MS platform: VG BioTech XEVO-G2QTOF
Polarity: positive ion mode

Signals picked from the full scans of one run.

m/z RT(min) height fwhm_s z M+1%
66.018 0.73 1.8e2 3 - -
110.008 0.74 1.2e3 3 - -
111.009 0.74 2.0e2 3 - -
86.995 0.74 2.2e1 5 - -
82.029 1.32 1.4e2 4 - -
100.039 1.33 2.2e2 7 - -
82.024 1.34 1.0e2 4 - -
262.091 1.35 5.1e2 4 - -
523.173 1.37 1.1e2 3 - -
84.044 1.51 1.3e2 12 - -
119.053 1.75 5.3e1 4 - -
136.075 1.76 3.5e2 4 - -
165.055 1.76 2.3e2 3 - -
91.054 1.76 7.8e1 5 - -
123.041 1.78 8.4e1 2 - -
145.028 2.28 1.9e2 8 - -
135.045 2.28 1.1e2 2 - -
129.140 2.28 1.0e2 3 - -
163.037 2.29 6.7e2 4 - -
117.034 2.29 1.2e2 7 - -
135.041 2.30 1.1e2 6 - -
163.039 2.69 2.5e3 3 - -
145.028 2.71 2.0e2 3 - -
135.044 2.72 2.4e2 3 - -
143.072 2.83 9.3e1 3 - -
164.045 3.09 8.1e1 2 - -
287.055 4.20 8.1e2 7 1 23
753.330 5.00 3.0e3 2 - -
567.230 5.11 1.2e2 5 - -
123.079 5.35 5.0e2 8 - -
170.082 5.36 5.8e1 13 - -
170.091 5.53 1.2e2 8 - -
1201.455 5.54 1.6e3 4 1 46
169.085 5.54 1.1e3 10 - -
169.085 5.77 1.7e3 9 1 14
1169.465 5.77 1.7e3 8 - -
567.227 5.77 1.7e3 8 1 34
487.267 5.77 6.5e2 7 1 18
433.239 5.77 2.5e2 8 - -
434.231 5.77 1.4e2 7 - -
1091.520 5.77 1.0e2 11 - -
1133.450 5.77 9.3e1 8 - -
123.079 5.81 5.5e1 8 - -
1170.462 5.87 5.4e2 3 - -
1073.529 5.90 3.3e1 9 - -
749.374 6.71 1.7e3 3 - -
689.357 6.71 7.7e2 5 1 25
157.099 6.71 7.9e1 3 - -
123.083 6.71 7.8e1 4 - -
423.289 6.72 4.1e3 6 1 35
169.086 6.72 1.0e3 4 - -
405.280 6.72 8.3e2 4 - -
750.390 6.72 3.1e2 4 - -
406.289 6.72 2.9e2 2 - -
125.097 6.92 2.6e2 3 - -
275.142 6.92 2.4e1 5 - -
415.215 7.25 1.5e2 4 - -
416.240 7.26 9.0e1 5 - -
171.076 7.32 6.0e1 7 - -
169.088 7.96 2.8e2 6 - -
123.081 7.96 1.0e2 4 - -
149.136 10.58 4.2e1 21 - -
109.101 10.98 6.7e1 6 - -
177.162 11.01 4.6e1 4 - -
149.932 11.72 6.3e1 6 - -
113.960 13.26 3.0e1 6 - -
113.963 13.37 5.8e1 5 - -
